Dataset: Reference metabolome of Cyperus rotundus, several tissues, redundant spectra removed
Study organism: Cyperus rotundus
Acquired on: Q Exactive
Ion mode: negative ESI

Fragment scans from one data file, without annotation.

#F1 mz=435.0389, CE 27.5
s (above 40% of base peak) at m/z 347.0229, 331.9993.
m (10-40%) at m/z 330.9917, 313.0353, 348.0258.
w (below 10%) at m/z 299.0198, 333.0027, 435.0383, 271.0247, 151.0028, 179.9879, 59.0125, 315.0498, 272.0323.

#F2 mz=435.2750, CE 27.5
s (above 40% of base peak) at m/z 435.2747, 135.0441.
m (10-40%) at m/z 161.0235, 179.0341, 133.0285, 134.0364, 137.0234.
w (below 10%) at m/z 139.0392, 178.0264, 136.0474, 162.0267.

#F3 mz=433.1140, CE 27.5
s (above 40% of base peak) at m/z 313.0717, 59.0125.
m (10-40%) at m/z 119.0491, 193.0135, 343.0820, 433.1154, 125.0232, 151.0029.
w (below 10%) at m/z 314.0750, 271.0609, 165.0186, 71.0125, 89.0231, 121.0282.

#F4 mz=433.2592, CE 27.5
s (above 40% of base peak) at m/z 433.2593, 135.0442.
m (10-40%) at m/z 161.0235, 179.0341, 133.0285, 134.0365, 137.0235.
w (below 10%) at m/z 136.0477, 139.0389, 178.0263, 162.0270.

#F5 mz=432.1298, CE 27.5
s (above 40% of base peak) at m/z 61.9870.
w (below 10%) at m/z 135.0442, 161.0235.

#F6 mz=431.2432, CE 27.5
s (above 40% of base peak) at m/z 152.9949, 431.2440, 78.9577.
m (10-40%) at m/z 135.0441, 161.0235, 133.0285, 179.0342.
w (below 10%) at m/z 134.0365, 96.9684, 137.0235, 171.0055.

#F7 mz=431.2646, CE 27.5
s (above 40% of base peak) at m/z 431.2651.
m (10-40%) at m/z 269.2119, 59.0117, 71.0117, 89.0232.
w (below 10%) at m/z 101.0232, 135.0441, 161.0233, 223.2058, 113.0232, 85.0282, 179.0341, 133.0284, 119.0338.

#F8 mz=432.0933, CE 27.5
s (above 40% of base peak) at m/z 61.9870, 369.0978.
m (10-40%) at m/z 161.0231, 219.0661, 135.0441, 133.0284.
w (below 10%) at m/z 370.1003, 133.0647, 59.0123, 179.0339, 71.0068, 121.0284, 369.0519, 134.0361.

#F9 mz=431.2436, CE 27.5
s (above 40% of base peak) at m/z 431.2436, 135.0442, 161.0235.
m (10-40%) at m/z 179.0342, 133.0285, 134.0365.
w (below 10%) at m/z 137.0234, 152.9948, 78.9578, 139.0392, 178.0266, 162.0269.

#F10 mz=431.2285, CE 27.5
s (above 40% of base peak) at m/z 59.0125.
w (below 10%) at m/z 71.0126, 89.0232.

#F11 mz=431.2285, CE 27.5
s (above 40% of base peak) at m/z 59.0125.
w (below 10%) at m/z 71.0124, 101.0232.

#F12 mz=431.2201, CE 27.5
s (above 40% of base peak) at m/z 152.9949, 78.9577.
w (below 10%) at m/z 96.9684, 431.2190.
